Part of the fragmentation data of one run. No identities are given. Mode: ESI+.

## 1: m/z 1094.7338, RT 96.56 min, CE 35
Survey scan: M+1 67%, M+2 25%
<masses>441.252 469.208 564.249 582.276 583.391 663.292 667.425 681.351 682.457 739.494 778.409 909.528 1076.688 1077.681</masses>
<heights>37 38 20 69 19 19 20 75 19 29 22 32 100 62</heights>

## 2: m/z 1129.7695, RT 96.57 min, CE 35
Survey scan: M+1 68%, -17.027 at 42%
<masses>523.247 664.612 816.371 853.879 887.027 910.383 925.601 974.443 1004.989 1015.670 1032.946 1083.670 1101.850 1112.728</masses>
<heights>94 32 42 19 29 22 47 20 36 41 43 53 100 98</heights>

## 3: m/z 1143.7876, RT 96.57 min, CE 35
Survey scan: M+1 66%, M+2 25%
<masses>492.390 530.841 580.766 872.040 958.309 1003.550 1008.980 1026.915 1045.984 1051.712 1057.518 1082.792 1083.516 1125.030</masses>
<heights>44 77 98 37 23 100 47 82 27 55 37 42 25 86</heights>

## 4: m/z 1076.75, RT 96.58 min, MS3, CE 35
<masses>379.115 423.177 441.463 451.039 469.387 564.203 649.372 663.455 721.426 739.456 778.433 891.565 976.228 1058.703</masses>
<heights>33 17 33 33 23 81 17 73 100 17 48 16 24 89</heights>

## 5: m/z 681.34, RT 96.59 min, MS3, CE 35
<masses>199.159 343.986 451.142 455.552 469.267 522.336 546.548 550.536 582.406 653.754 663.455</masses>
<heights>4 8 6 15 44 7 7 10 100 4 4</heights>

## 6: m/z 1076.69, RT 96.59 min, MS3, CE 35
<masses>324.686 335.444 356.219 451.381 469.352 536.052 564.247 626.573 663.417 667.366 721.573 739.773 892.598 1058.762</masses>
<heights>21 36 29 40 49 20 75 44 95 26 84 25 23 100</heights>

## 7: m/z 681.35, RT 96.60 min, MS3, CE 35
<masses>451.237 469.283 550.494 582.289</masses>
<heights>4 18 6 100</heights>

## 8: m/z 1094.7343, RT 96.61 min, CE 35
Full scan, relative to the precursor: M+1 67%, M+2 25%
<masses>356.180 441.293 469.171 582.278 583.414 667.459 681.310 682.417 739.502 778.433 909.574 910.627 1076.677 1077.810</masses>
<heights>20 36 42 70 24 22 69 25 36 26 31 25 100 77</heights>

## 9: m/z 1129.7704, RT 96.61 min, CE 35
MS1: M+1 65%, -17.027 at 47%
<masses>395.159 484.783 496.448 656.149 668.947 793.808 825.691 869.512 981.654 1041.068 1045.612 1073.085 1081.874 1111.717</masses>
<heights>56 19 18 20 80 29 65 90 47 38 53 46 38 100</heights>

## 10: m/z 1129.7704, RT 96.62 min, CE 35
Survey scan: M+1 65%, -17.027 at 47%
<masses>484.413 512.836 560.765 727.142 772.332 804.583 873.580 899.572 1036.730 1094.797 1098.978 1103.038 1112.155 1112.984</masses>
<heights>26 27 42 24 50 100 28 17 42 21 50 24 69 27</heights>

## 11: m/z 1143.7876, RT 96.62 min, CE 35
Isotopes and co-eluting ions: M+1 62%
<masses>399.019 399.746 496.521 781.408 808.103 829.590 1024.620 1115.521 1124.655 1125.884</masses>
<heights>36 30 93 100 83 20 51 22 17 30</heights>

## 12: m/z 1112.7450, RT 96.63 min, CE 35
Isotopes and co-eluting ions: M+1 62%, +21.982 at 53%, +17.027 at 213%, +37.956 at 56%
<masses>342.885 1048.761</masses>
<heights>90 100</heights>

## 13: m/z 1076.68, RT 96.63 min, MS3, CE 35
<masses>379.204 441.280 451.038 564.636 608.486 663.487 667.496 721.624 739.571 750.390 778.461 787.453 873.954 1058.832</masses>
<heights>22 41 36 47 15 52 21 100 22 36 64 18 22 55</heights>

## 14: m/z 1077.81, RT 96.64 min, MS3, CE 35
<masses>396.607 451.101 564.125 565.283 582.440 664.537 682.263 721.897 722.638 740.435 874.223 892.667 900.440 1059.730</masses>
<heights>25 15 29 42 16 34 25 26 42 29 26 20 15 100</heights>

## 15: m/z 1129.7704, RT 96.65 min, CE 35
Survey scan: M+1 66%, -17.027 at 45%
<masses>497.690 777.136 875.477 907.017 920.153 926.463 973.586 974.705 1030.890 1053.807 1077.035 1094.867 1098.966 1112.953</masses>
<heights>27 22 68 43 34 92 92 26 40 38 68 75 24 100</heights>

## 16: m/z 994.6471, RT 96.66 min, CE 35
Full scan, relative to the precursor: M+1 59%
<masses>442.266 554.378 555.385 654.454 668.519 685.481 686.461 687.513 767.486 836.621 864.540 882.528 977.577 978.737</masses>
<heights>9 12 14 8 11 47 100 14 9 10 24 19 62 15</heights>

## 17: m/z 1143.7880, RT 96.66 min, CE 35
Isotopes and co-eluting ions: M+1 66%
<masses>458.657 802.037 956.979 1070.658</masses>
<heights>100 53 47 28</heights>

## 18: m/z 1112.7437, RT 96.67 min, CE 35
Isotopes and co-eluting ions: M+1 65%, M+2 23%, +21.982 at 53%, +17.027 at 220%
<masses>506.260 696.764 830.206 876.333 885.320 906.827 914.778 981.999 1042.229 1054.588 1068.709 1077.092 1094.846 1098.339</masses>
<heights>6 15 11 19 23 18 26 9 8 10 26 32 100 39</heights>

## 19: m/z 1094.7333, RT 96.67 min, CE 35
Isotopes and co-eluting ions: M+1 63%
<masses>441.301 442.295 469.271 470.181 582.314 583.291 668.408 681.408 682.365 740.470 779.385 910.560 1077.680 1078.716</masses>
<heights>23 16 24 18 37 50 15 30 55 22 17 26 100 53</heights>

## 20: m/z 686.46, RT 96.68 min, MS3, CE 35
<masses>396.292 423.235 424.191 441.267 442.234 456.348 460.262 508.259 509.384 527.374 537.365 554.249 555.401 668.546</masses>
<heights>26 18 27 76 100 23 16 19 28 19 30 29 62 47</heights>

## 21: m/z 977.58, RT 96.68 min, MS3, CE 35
<masses>518.472 537.169 554.119 618.324 635.574 667.476 668.538 733.565 749.537 818.543 846.540 864.019 864.726 959.475</masses>
<heights>17 20 17 22 20 53 100 34 30 33 63 17 17 84</heights>

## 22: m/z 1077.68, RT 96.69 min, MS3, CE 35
<masses>379.145 452.313 469.307 470.190 565.259 649.576 663.247 664.443 667.730 721.459 722.485 751.196 779.555 1059.766</masses>
<heights>13 23 23 14 33 13 18 36 13 13 52 14 34 100</heights>

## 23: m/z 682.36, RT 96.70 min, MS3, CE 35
<masses>228.010 339.448 344.387 469.184 470.359 521.870 523.133 550.353 551.605 582.402 583.426 653.777 663.176 664.835</masses>
<heights>6 5 5 31 15 4 16 6 10 65 100 8 7 5</heights>

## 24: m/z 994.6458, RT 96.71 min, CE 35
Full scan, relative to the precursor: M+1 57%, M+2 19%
<masses>441.184 537.387 554.336 555.317 668.445 685.431 686.466 687.472 767.529 836.526 864.470 882.624 977.610 978.702</masses>
<heights>8 8 12 13 8 44 100 11 8 10 20 11 66 10</heights>

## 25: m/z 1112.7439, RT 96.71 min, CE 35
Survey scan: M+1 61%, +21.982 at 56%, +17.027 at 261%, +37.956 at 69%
<masses>496.539 583.712 645.507 651.311 684.850 829.886 833.036 854.587 897.003 950.702 986.885 1008.622 1049.195 1094.842</masses>
<heights>49 52 100 48 94 21 19 26 45 53 50 78 31 85</heights>

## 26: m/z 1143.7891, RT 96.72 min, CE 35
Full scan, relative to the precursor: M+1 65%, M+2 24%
<masses>500.356 663.051 685.470 777.867 789.890 830.878 923.454 933.338 982.270 1015.584 1084.791 1094.592 1100.897</masses>
<heights>63 21 83 13 33 18 56 21 11 39 40 100 55</heights>

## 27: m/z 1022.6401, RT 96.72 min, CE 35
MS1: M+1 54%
<masses>441.393 550.390 577.783 578.474 596.200 653.518 671.445 677.353 699.716 808.482 863.597 905.370 923.452 1004.484</masses>
<heights>11 11 14 47 15 27 100 65 14 11 12 13 14 72</heights>

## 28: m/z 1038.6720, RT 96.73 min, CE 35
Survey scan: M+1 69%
<masses>338.316 469.273 471.266 564.476 566.195 584.305 586.475 651.279 679.315 697.380 792.465 810.498 923.619 1020.656</masses>
<heights>9 11 28 6 18 19 8 19 31 79 6 100 38 23</heights>

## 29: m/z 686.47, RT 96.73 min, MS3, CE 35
<masses>360.403 395.121 424.018 441.264 442.328 455.238 459.355 460.337 508.625 509.366 537.122 554.293 555.329 668.478</masses>
<heights>21 30 33 68 86 25 30 18 46 35 34 28 100 39</heights>

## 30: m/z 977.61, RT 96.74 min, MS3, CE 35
<masses>519.293 618.401 654.404 667.478 668.533 732.472 733.423 748.362 749.450 818.438 846.530 864.549 890.504 959.573</masses>
<heights>16 32 16 48 81 17 22 18 35 27 45 45 24 100</heights>

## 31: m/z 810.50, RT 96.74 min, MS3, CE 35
<masses>338.294 342.294 356.224 358.567 409.449 450.662 451.269 469.297 548.546 582.433 584.445 661.250 679.132 695.428</masses>
<heights>74 67 56 42 33 28 18 100 15 31 22 17 60 58</heights>

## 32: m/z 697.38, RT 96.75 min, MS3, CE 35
<masses>324.437 325.194 355.354 471.288 490.489 538.468 556.131 564.328 566.404 584.225 651.021 651.915 669.267 679.346</masses>
<heights>17 27 13 77 10 18 21 15 87 100 20 18 20 89</heights>

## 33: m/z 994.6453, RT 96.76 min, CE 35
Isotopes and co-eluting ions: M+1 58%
<masses>441.278 442.329 554.309 555.339 654.468 668.460 685.467 686.466 687.459 836.453 864.487 882.532 977.530 978.660</masses>
<heights>9 8 13 15 9 13 48 100 9 12 22 21 65 10</heights>

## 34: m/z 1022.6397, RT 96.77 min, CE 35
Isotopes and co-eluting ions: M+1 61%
<masses>441.356 483.431 578.332 671.564 677.325 699.731 778.416 792.364 863.249 891.617 905.301 905.925 909.728 1004.627</masses>
<heights>16 26 61 100 62 14 13 18 14 15 39 13 25 56</heights>

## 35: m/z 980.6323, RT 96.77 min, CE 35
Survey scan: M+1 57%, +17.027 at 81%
<masses>441.268 536.249 540.356 554.322 635.418 653.450 657.524 671.456 750.365 752.564 821.396 849.524 881.622 962.560</masses>
<heights>12 7 7 16 6 26 6 100 6 6 12 12 16 51</heights>

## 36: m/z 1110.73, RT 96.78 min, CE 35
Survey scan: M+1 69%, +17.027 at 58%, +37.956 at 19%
<masses>513.282 794.677 912.337 917.733 994.526 1045.755 1046.732 1063.267 1091.898 1092.714</masses>
<heights>7 4 5 8 5 13 100 7 4 6</heights>

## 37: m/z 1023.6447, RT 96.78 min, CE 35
<masses>684.277 763.363 894.683 1007.637</masses>
<heights>5 5 7 100</heights>

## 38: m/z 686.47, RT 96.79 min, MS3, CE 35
<masses>360.242 395.300 423.225 424.207 441.326 442.388 455.272 508.175 509.276 536.430 537.159 554.441 555.454 668.508</masses>
<heights>21 30 21 21 92 100 26 19 20 23 36 38 88 60</heights>

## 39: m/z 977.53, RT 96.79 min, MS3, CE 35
<masses>317.373 519.027 618.319 635.358 651.594 667.518 668.527 733.260 733.887 749.321 805.571 818.759 846.475 959.816</masses>
<heights>16 35 16 20 17 29 40 24 15 29 17 15 23 100</heights>

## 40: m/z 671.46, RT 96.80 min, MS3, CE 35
<masses>326.199 328.204 395.123 423.162 441.338 445.393 455.152 508.236 522.309 526.361 536.393 554.297 635.395 653.359</masses>
<heights>12 18 19 18 100 25 20 20 8 8 22 74 6 32</heights>

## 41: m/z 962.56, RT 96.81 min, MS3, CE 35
<masses>518.070 603.332 617.381 635.561 653.439 732.399 734.483 803.298 831.446 849.413 863.660 926.609 944.519 945.631</masses>
<heights>17 13 17 25 100 33 26 23 30 21 16 16 52 13</heights>

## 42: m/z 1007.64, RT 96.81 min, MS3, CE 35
<masses>471.159 520.800 548.510 549.320 648.312 671.267 763.356 792.503 862.537 876.709 894.736 944.586 962.874 989.694</masses>
<heights>14 19 22 13 17 17 86 18 16 50 100 15 31 84</heights>

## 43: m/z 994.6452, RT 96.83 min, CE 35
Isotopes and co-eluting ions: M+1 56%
<masses>423.213 441.293 536.345 554.367 653.372 667.509 671.465 685.445 750.562 766.488 835.429 863.587 881.487 976.561</masses>
<heights>6 12 9 18 11 11 9 100 6 9 12 18 20 51</heights>

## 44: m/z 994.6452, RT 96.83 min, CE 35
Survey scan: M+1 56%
<masses>441.205 536.241 554.284 653.310 667.406 671.424 685.443 686.427 766.425 835.392 863.484 881.505 976.570 977.712</masses>
<heights>10 8 15 10 9 8 100 16 5 10 19 17 46 13</heights>

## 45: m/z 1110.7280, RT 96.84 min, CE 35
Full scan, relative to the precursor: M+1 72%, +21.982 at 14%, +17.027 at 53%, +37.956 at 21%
<masses>501.761 684.938 693.721 796.496 888.969 1029.948 1037.684 1046.739 1092.269</masses>
<heights>12 21 14 42 39 53 31 100 30</heights>

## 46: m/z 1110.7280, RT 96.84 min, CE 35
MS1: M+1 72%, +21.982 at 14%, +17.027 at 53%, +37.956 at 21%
<masses>413.253 442.465 504.313 722.308 727.404 755.573 818.776 891.734 928.687 996.305 997.522 1047.859 1092.747</masses>
<heights>33 18 29 5 25 86 14 14 31 30 15 100 23</heights>

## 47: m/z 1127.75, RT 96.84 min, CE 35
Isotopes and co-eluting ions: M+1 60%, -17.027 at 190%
<masses>496.322 497.500 579.578 732.950 733.563 872.651 967.627 1037.400 1045.717 1065.791 1080.609 1108.958 1110.123 1116.191</masses>
<heights>100 59 27 31 46 25 32 28 22 37 46 28 42 64</heights>

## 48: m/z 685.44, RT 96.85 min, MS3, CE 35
<masses>227.084 328.150 342.118 395.102 423.083 441.329 455.369 459.272 508.131 526.452 536.155 554.370 572.147 667.442</masses>
<heights>10 10 15 8 26 100 14 9 22 6 15 40 8 24</heights>

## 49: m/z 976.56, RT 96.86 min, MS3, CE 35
<masses>518.292 536.244 617.434 635.438 653.427 667.626 732.453 748.535 817.089 817.699 845.407 863.513 948.669 958.597</masses>
<heights>16 13 29 11 20 100 29 24 11 11 57 24 14 49</heights>

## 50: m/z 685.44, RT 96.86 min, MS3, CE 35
<masses>227.048 328.268 342.107 395.186 423.049 441.306 455.166 459.340 508.260 526.350 536.281 554.301 649.410 667.454</masses>
<heights>14 23 16 26 25 100 23 18 21 23 20 63 10 35</heights>

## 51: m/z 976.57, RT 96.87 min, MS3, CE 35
<masses>441.309 518.304 536.318 617.375 635.532 653.423 667.524 732.341 748.683 817.306 845.388 863.505 948.394 958.621</masses>
<heights>13 15 14 48 15 15 100 42 16 35 50 31 14 63</heights>

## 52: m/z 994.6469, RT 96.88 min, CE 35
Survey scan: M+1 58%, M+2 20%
<masses>441.317 536.339 554.363 635.448 653.420 667.531 671.518 685.540 750.508 766.564 835.424 863.548 881.544 976.559</masses>
<heights>11 8 19 7 12 12 13 100 6 8 11 24 20 55</heights>

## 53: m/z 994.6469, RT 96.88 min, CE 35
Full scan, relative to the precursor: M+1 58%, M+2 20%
<masses>441.298 536.253 554.365 653.349 667.430 671.547 685.440 686.474 750.259 835.395 863.445 881.571 976.536 977.683</masses>
<heights>11 7 19 10 9 10 100 8 7 11 18 16 50 9</heights>

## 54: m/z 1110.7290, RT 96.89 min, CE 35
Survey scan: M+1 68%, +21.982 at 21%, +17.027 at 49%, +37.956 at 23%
<masses>465.436 681.376 755.743 990.347 1045.709 1046.666 1064.953 1093.064</masses>
<heights>21 27 100 11 42 93 18 27</heights>

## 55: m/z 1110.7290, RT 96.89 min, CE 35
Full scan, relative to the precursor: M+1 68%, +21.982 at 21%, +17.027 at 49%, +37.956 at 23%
<masses>442.208 611.337 681.482 755.459 756.654 867.944 913.691 935.501 1012.269 1032.821 1046.003 1047.699 1076.007 1093.562</masses>
<heights>10 27 29 49 12 17 11 27 17 18 21 100 11 46</heights>

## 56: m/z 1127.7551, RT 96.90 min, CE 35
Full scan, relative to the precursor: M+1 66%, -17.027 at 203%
<masses>420.379 443.149 555.593 584.451 597.438 720.314 779.820 793.796 941.727 996.577 1038.420 1083.034 1108.586 1109.998</masses>
<heights>23 32 38 100 29 16 33 30 29 19 17 77 24 60</heights>

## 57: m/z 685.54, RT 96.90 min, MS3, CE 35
<masses>227.088 328.226 342.141 395.232 423.190 441.243 455.314 459.229 508.237 526.289 536.263 554.471 649.471 667.457</masses>
<heights>11 10 10 23 26 100 23 16 32 12 21 46 9 29</heights>

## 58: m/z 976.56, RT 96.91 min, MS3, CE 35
<masses>404.878 617.478 635.382 649.331 653.477 667.554 732.356 748.550 817.582 845.311 863.651 948.681 958.067 958.802</masses>
<heights>13 15 13 17 13 100 29 22 34 27 33 11 14 34</heights>

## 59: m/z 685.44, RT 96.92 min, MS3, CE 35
<masses>395.168 423.174 437.079 441.271 455.163 459.252 508.220 509.395 526.509 536.301 554.295 568.283 572.345 667.609</masses>
<heights>27 27 8 100 23 11 28 9 20 25 69 9 12 35</heights>

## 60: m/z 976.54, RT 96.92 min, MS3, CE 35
<masses>518.270 617.060 653.457 667.436 732.513 746.996 748.312 817.485 845.632 847.411 863.493 877.440 948.671 958.557</masses>
<heights>40 31 19 100 18 22 41 63 41 13 31 16 19 37</heights>

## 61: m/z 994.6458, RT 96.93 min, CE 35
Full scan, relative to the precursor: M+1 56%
<masses>441.264 536.288 554.247 635.279 653.436 667.554 671.404 685.474 750.436 766.501 835.398 863.451 881.552 976.536</masses>
<heights>12 9 19 7 12 13 20 100 7 9 14 24 25 63</heights>

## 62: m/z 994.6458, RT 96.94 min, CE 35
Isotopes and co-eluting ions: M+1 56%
<masses>441.215 536.315 554.284 653.329 667.412 671.478 685.410 686.583 766.489 835.449 863.547 881.519 976.554 977.563</masses>
<heights>12 10 16 10 10 23 100 13 7 14 18 15 56 20</heights>

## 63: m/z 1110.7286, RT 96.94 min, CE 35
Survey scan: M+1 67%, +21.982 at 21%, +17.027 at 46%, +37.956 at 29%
<masses>356.863 642.230 681.553 755.644 756.265 785.852 861.633 1006.163 1030.012 1047.940 1065.681 1078.390 1092.885</masses>
<heights>53 22 100 99 60 54 75 95 38 25 28 15 20</heights>

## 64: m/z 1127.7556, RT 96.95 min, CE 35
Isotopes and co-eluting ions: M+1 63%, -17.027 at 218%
<masses>459.290 496.320 497.389 527.350 530.425 579.365 596.547 669.292 684.762 851.507 942.578 1011.053 1055.504 1109.569</masses>
<heights>82 100 38 48 49 31 50 40 23 89 32 30 28 34</heights>

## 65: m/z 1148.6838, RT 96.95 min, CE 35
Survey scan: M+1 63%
<masses>762.544 793.622 834.578 964.430 1130.645</masses>
<heights>8 56 100 4 6</heights>

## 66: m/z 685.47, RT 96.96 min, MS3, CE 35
<masses>227.086 328.275 342.235 360.392 395.266 423.155 441.348 455.378 459.395 508.142 536.345 554.368 639.520 667.488</masses>
<heights>18 12 14 11 23 25 100 12 15 33 29 47 16 30</heights>

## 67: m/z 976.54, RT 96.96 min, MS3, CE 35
<masses>518.074 617.268 635.379 653.451 667.371 732.407 748.511 750.324 817.482 845.520 863.489 891.659 948.659 958.535</masses>
<heights>17 48 14 24 100 38 38 14 46 43 31 15 27 52</heights>

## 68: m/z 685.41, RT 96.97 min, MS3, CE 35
<masses>227.131 229.132 328.082 342.063 395.208 423.078 441.326 455.319 459.364 508.062 526.481 536.322 554.394 667.454</masses>
<heights>12 8 14 17 20 26 100 18 15 18 13 26 49 29</heights>

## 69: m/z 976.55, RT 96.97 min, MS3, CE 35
<masses>324.334 616.937 617.613 653.449 667.495 732.401 748.411 792.202 817.297 845.447 863.291 889.477 957.932 958.623</masses>
<heights>15 35 55 27 100 17 78 17 45 42 39 16 21 25</heights>

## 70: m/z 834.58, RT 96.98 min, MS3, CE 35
<masses>407.463 479.295 691.636 718.730 736.475 762.652 790.566 816.415</masses>
<heights>5 38 6 6 17 100 10 5</heights>

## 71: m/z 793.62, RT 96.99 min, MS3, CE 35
<masses>353.237 407.494 479.305 680.332 723.507</masses>
<heights>21 9 100 5 10</heights>

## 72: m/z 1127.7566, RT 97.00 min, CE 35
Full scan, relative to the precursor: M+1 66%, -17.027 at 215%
<masses>419.848 496.525 573.377 598.505 649.086 715.583 850.573 979.457 997.220 1044.877 1051.691 1087.931 1109.310 1110.946</masses>
<heights>34 88 32 100 38 40 31 33 61 62 52 49 51 78</heights>

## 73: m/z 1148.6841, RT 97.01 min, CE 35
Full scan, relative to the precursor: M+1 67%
<masses>479.268 762.658 793.606 834.605 964.583 1130.723</masses>
<heights>8 7 41 100 7 6</heights>

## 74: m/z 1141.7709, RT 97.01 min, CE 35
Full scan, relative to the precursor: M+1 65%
<masses>879.494 905.161 957.833 1052.758 1077.557 1110.426</masses>
<heights>31 24 48 28 11 100</heights>

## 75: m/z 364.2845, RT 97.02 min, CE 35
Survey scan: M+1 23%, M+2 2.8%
<masses>245.308 263.198 280.326 346.268</masses>
<heights>29 41 5 100</heights>

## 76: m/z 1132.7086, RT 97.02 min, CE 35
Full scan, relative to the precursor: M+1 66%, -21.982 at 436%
<masses>463.314 746.656 777.585 818.535</masses>
<heights>12 9 57 100</heights>

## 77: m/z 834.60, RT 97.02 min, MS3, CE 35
<masses>479.429 719.685 736.711 746.597 762.643 790.516 816.826</masses>
<heights>55 5 17 10 100 11 5</heights>

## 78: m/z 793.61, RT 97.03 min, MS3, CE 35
<masses>353.248 381.258 468.345 479.331 706.360 723.630</masses>
<heights>14 5 5 100 6 16</heights>

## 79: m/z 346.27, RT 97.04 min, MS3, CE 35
<masses>300.419 318.380 328.486</masses>
<heights>9 100 10</heights>

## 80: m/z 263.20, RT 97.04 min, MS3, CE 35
<masses>122.999 147.193 149.081 161.307 162.600 175.238 177.171 191.151 204.850 207.164 245.234</masses>
<heights>24 7 7 5 4 11 5 5 9 7 100</heights>

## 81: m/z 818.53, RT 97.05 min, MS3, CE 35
<masses>391.368 463.294 720.715 730.647 746.710 774.756 800.576</masses>
<heights>20 54 10 8 100 6 5</heights>

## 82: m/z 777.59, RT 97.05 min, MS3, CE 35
<masses>337.340 391.445 463.368</masses>
<heights>8 19 100</heights>

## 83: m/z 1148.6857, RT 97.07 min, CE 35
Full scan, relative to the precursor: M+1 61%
<masses>479.304 762.622 793.594 834.602 964.590 1130.729</masses>
<heights>6 8 48 100 4 6</heights>

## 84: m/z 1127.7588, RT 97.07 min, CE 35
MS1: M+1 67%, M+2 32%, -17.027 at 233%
<masses>482.517 496.333 497.470 560.570 696.938 715.229 790.132 868.735 943.516 1056.029 1082.017 1084.343 1110.531 1111.278</masses>
<heights>70 37 92 43 96 35 25 84 30 43 76 79 100 94</heights>

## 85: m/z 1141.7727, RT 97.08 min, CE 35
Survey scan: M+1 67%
<masses>671.572 903.303 996.100 1054.143</masses>
<heights>72 38 98 100</heights>

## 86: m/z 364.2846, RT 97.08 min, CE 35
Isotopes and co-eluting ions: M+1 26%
<masses>245.198 263.238 280.317 346.294</masses>
<heights>30 45 5 100</heights>

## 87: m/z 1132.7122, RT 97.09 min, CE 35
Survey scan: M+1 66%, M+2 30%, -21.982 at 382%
<masses>391.451 463.376 746.690 777.567 818.538 948.530 1114.845</masses>
<heights>4 10 10 63 100 4 4</heights>

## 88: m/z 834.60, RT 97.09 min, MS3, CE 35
<masses>407.209 479.383 736.543 746.706 762.527 790.798 816.529</masses>
<heights>6 32 21 12 100 4 8</heights>

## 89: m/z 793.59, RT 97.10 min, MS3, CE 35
<masses>353.103 479.268 723.606</masses>
<heights>7 100 5</heights>

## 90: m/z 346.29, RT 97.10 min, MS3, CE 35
<masses>245.113 300.204 318.423 328.261</masses>
<heights>7 5 100 18</heights>

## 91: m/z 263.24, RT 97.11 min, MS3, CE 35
<masses>80.872 121.034 123.009 149.154 161.231 181.185 189.220 245.276</masses>
<heights>5 5 5 6 6 5 6 100</heights>

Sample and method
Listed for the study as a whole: food metagenome, blank sample
Acquired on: LTQ-FT (Thermo Fisher Scientific)
Sample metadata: organism: food metagenome; food: Natto
Dataset: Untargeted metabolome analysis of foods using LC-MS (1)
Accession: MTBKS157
